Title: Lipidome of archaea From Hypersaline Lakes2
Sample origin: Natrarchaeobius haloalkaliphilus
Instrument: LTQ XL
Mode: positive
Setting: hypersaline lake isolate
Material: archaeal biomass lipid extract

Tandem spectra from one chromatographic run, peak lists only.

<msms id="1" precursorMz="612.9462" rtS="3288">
<productMz>591.0833 221.1030 515.9570 604.8803 273.8303 569.0230 582.1869 295.6823 397.4175 133.1269</productMz>
<i>100 51 40 40 39 39 33 28 28 27</i>
</msms>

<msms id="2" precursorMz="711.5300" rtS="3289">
<productMz>701.2606 703.0315 591.2102 694.2847 703.7552 681.2602 693.4447 221.1879 702.3124 342.0412</productMz>
<i>100 75 54 37 32 31 24 23 20 20</i>
</msms>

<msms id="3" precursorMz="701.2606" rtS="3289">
<productMz>265.2732 251.7458 569.3690 361.8510 679.8576 635.1933 657.1290 383.9254 652.7154 560.2642</productMz>
<i>100 83 80 72 48 45 41 36 29 29</i>
</msms>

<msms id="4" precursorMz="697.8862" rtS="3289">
<productMz>689.1589 590.9247 591.7293 679.4131 349.9464 680.5992 327.6595 645.8036 667.2564 221.2437</productMz>
<i>100 27 26 18 17 15 15 11 11 11</i>
</msms>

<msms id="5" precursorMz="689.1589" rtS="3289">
<productMz>591.1813 349.7747 340.0558 327.7767 221.1030 680.6097 251.7783 273.8934 635.7718 371.9060</productMz>
<i>100 35 23 21 19 18 17 17 14 14</i>
</msms>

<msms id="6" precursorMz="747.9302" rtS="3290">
<productMz>738.0781 738.9456 613.1757 221.2033 739.7601 695.2307 273.8595 177.0815 251.7884 355.9957</productMz>
<i>100 93 77 25 24 24 21 20 20 19</i>
</msms>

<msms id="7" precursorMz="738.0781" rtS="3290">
<productMz>613.0778 716.5160 717.3866 273.8572 221.1815 694.1959 295.7732 309.3056 590.7418 326.3631</productMz>
<i>100 24 24 22 20 18 17 14 14 12</i>
</msms>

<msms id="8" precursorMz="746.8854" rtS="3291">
<productMz>612.9532 738.1200 613.7205 221.1494 739.2827 695.2191 377.9419 229.8207 265.2035 729.8046</productMz>
<i>100 86 54 43 37 36 35 35 31 30</i>
</msms>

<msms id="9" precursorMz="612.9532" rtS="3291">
<productMz>604.6277 273.9437 591.2935 251.7808 221.2010 569.5024 560.4147 199.2542 516.0579 284.3008</productMz>
<i>100 71 69 60 54 42 39 36 32 29</i>
</msms>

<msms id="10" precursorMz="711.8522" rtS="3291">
<productMz>703.1745 701.0496 701.8388 590.9228 694.8243 693.9941 221.1588 273.7932 591.8163 681.2824</productMz>
<i>100 63 39 32 29 25 18 18 16 16</i>
</msms>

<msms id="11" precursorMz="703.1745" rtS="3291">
<productMz>590.9026 569.0430 383.9466 265.1923 692.1299 341.8593 340.1979 679.4081 251.8087 317.9142</productMz>
<i>100 80 74 64 54 52 52 44 43 41</i>
</msms>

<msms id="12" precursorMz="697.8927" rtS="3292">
<productMz>689.2195 591.2411 349.9507 371.9821 679.5915 680.7200 667.2905 592.2497 295.8492 221.2203</productMz>
<i>100 37 17 13 13 12 11 10 10 10</i>
</msms>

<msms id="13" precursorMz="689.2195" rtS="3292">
<productMz>591.1984 327.7821 667.1348 371.7258 349.8574 221.1405 229.8130 309.2605 285.2765 273.7551</productMz>
<i>100 36 32 26 25 24 23 22 22 21</i>
</msms>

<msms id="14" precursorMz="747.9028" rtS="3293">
<productMz>738.2623 739.1965 613.2106 717.4147 221.0873 229.8159 355.9301 295.7220 265.2098 377.0709</productMz>
<i>100 64 51 15 15 13 13 12 12 12</i>
</msms>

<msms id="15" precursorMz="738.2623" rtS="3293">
<productMz>612.9501 613.7513 355.0182 597.2252 339.2353 694.0802 251.8398 317.1567 717.2490 650.7218</productMz>
<i>100 50 38 34 28 28 26 25 24 24</i>
</msms>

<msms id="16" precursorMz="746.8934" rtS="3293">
<productMz>613.2023 737.9905 738.7551 221.2103 355.7636 251.7889 177.1437 614.1720 695.3178 377.7999</productMz>
<i>100 53 37 23 22 22 21 20 20 19</i>
</msms>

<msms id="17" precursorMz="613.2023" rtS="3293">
<productMz>560.0170 604.3699 591.6199 251.9761 296.1585 243.0971 221.2172 309.3823 570.0846 546.8055</productMz>
<i>100 74 62 58 54 44 35 34 29 24</i>
</msms>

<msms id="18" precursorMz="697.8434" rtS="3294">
<productMz>688.9877 689.6946 590.9290 591.7097 679.6148 645.2786 349.8813 680.6680 229.7500 327.7000</productMz>
<i>100 48 40 39 19 19 18 16 14 14</i>
</msms>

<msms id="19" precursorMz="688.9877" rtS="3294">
<productMz>591.1406 645.1000 371.7061 327.6858 349.9655 667.2072 295.7567 282.3081 221.1969 305.9759</productMz>
<i>100 35 31 30 30 27 26 23 22 21</i>
</msms>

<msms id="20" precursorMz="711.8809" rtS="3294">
<productMz>703.1884 700.9561 701.7307 693.9483 694.7488 591.7288 590.8640 692.1950 341.9840 273.7598</productMz>
<i>100 85 83 33 32 27 23 22 18 17</i>
</msms>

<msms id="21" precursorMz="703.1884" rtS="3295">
<productMz>265.3269 692.1957 568.9486 353.3673 251.7963 309.2290 591.5642 341.9702 680.9541 590.9229</productMz>
<i>100 70 64 61 57 56 54 48 48 47</i>
</msms>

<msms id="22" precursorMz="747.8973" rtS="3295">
<productMz>738.2930 613.1551 739.3124 251.8205 378.0311 265.2622 716.2851 221.1260 730.0778 695.1628</productMz>
<i>100 62 43 16 13 12 12 12 11 11</i>
</msms>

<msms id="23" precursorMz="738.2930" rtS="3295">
<productMz>613.0889 177.2061 716.4111 354.8658 378.1224 251.8722 397.1561 309.2961 207.7576 229.7469</productMz>
<i>100 46 40 34 26 25 23 23 23 23</i>
</msms>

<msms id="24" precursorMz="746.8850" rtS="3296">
<productMz>738.0012 612.9576 613.6376 738.9009 221.2372 694.3640 251.8288 177.0638 295.8177 377.0620</productMz>
<i>100 93 78 62 35 35 32 31 31 31</i>
</msms>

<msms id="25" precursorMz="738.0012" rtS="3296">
<productMz>613.3087 398.6935 559.8721 370.3704 715.7752 672.1196 355.0654 177.1135 221.2141 294.7776</productMz>
<i>100 89 71 62 45 44 35 34 32 30</i>
</msms>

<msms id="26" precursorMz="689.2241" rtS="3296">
<productMz>590.9395 644.9014 667.0593 327.9519 591.6367 349.7289 295.8070 285.2772 569.0142 265.3082</productMz>
<i>100 85 75 62 49 46 36 34 25 25</i>
</msms>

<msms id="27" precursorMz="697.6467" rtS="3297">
<productMz>688.9630 591.1982 689.7012 645.3154 371.9434 680.5441 327.7318 221.2788 592.2134 329.2849</productMz>
<i>100 90 47 26 25 23 21 21 20 19</i>
</msms>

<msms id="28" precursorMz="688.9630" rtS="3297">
<productMz>591.0668 327.8322 221.2030 667.0677 645.0073 349.8200 329.2356 657.7445 353.1918 273.7829</productMz>
<i>100 61 38 35 33 33 31 27 24 23</i>
</msms>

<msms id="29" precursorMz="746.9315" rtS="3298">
<productMz>738.2587 613.1833 251.7848 273.7515 221.1381 177.1250 614.1709 265.2151 355.9865 716.2164</productMz>
<i>100 88 29 28 23 20 19 19 17 17</i>
</msms>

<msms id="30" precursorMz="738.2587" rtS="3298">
<productMz>612.8992 294.9211 353.3362 376.9758 694.2049 471.8011 229.7510 667.7709 327.2069 603.4835</productMz>
<i>100 59 57 51 49 46 44 27 24 22</i>
</msms>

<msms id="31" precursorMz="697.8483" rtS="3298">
<productMz>688.9432 689.7018 591.0269 591.6995 645.3115 327.8494 679.2927 371.7968 349.7566 265.2272</productMz>
<i>100 54 46 35 23 22 21 21 19 17</i>
</msms>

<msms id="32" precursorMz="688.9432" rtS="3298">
<productMz>591.0044 327.7953 221.2068 645.0582 265.0979 667.1257 349.8473 273.8450 177.1783 243.1260</productMz>
<i>100 50 31 25 25 22 21 19 17 14</i>
</msms>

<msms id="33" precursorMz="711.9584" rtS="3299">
<productMz>703.1298 700.9957 701.7758 694.7037 692.3657 590.9229 693.9362 591.6295 265.2653 221.1612</productMz>
<i>100 83 79 38 35 31 30 22 19 17</i>
</msms>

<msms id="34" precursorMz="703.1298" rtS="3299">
<productMz>569.1404 692.1745 309.2404 265.3112 339.9918 362.1605 406.1488 317.8353 353.3340 591.0102</productMz>
<i>100 73 61 58 54 48 46 45 42 42</i>
</msms>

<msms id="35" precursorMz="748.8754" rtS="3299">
<productMz>738.3572 739.3223 613.1593 740.3345 221.2106 614.1571 295.9058 177.1324 695.1725 265.2642</productMz>
<i>100 39 18 8 6 6 5 5 5 5</i>
</msms>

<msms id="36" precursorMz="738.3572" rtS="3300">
<productMz>613.1268 716.3890 376.9705 694.3359 207.8591 177.1595 273.8306 265.2868 251.7580 614.2089</productMz>
<i>100 26 22 20 18 18 17 17 16 15</i>
</msms>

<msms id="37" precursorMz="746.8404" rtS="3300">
<productMz>738.2532 613.1317 221.1588 716.4040 265.2823 694.8207 309.1760 354.7131 282.2833 251.9389</productMz>
<i>100 76 24 24 21 20 19 19 18 18</i>
</msms>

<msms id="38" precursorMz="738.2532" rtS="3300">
<productMz>613.1860 399.0130 694.2432 420.8419 685.2841 518.0192 547.0004 338.7512 251.9355 646.7663</productMz>
<i>100 57 47 37 32 32 29 29 26 25</i>
</msms>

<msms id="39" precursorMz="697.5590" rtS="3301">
<productMz>689.1358 591.6794 590.8770 350.0636 680.7266 273.7665 221.2010 667.6903 679.5931 251.7309</productMz>
<i>100 30 27 20 18 17 15 14 14 14</i>
</msms>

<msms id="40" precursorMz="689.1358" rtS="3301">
<productMz>591.1212 349.9463 265.3064 221.1330 251.7622 582.5521 294.7302 329.1967 229.9014 370.3057</productMz>
<i>100 40 36 30 28 28 27 26 24 22</i>
</msms>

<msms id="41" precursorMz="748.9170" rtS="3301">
<productMz>738.3155 739.2650 613.2116 251.7471 177.1654 694.2818 221.0959 614.1685 309.2476 376.9838</productMz>
<i>100 42 19 7 7 6 6 6 5 4</i>
</msms>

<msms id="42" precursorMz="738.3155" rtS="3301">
<productMz>613.1146 694.2305 295.6915 716.2596 221.1163 376.8480 265.0782 614.1722 339.4067 604.3697</productMz>
<i>100 40 36 31 30 26 25 23 23 23</i>
</msms>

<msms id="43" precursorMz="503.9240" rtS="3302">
<productMz>414.9607 409.2701 493.3029 291.2461 277.0782 384.4292 315.0659 285.7326 306.0103 349.8395</productMz>
<i>100 84 48 24 15 11 11 11 10 9</i>
</msms>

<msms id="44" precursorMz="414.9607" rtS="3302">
<productMz>409.0647 221.1394 229.8141 265.2429 403.8782 285.8106 199.7844 243.2260 330.0123 403.2608</productMz>
<i>100 48 20 19 19 18 18 17 16 16</i>
</msms>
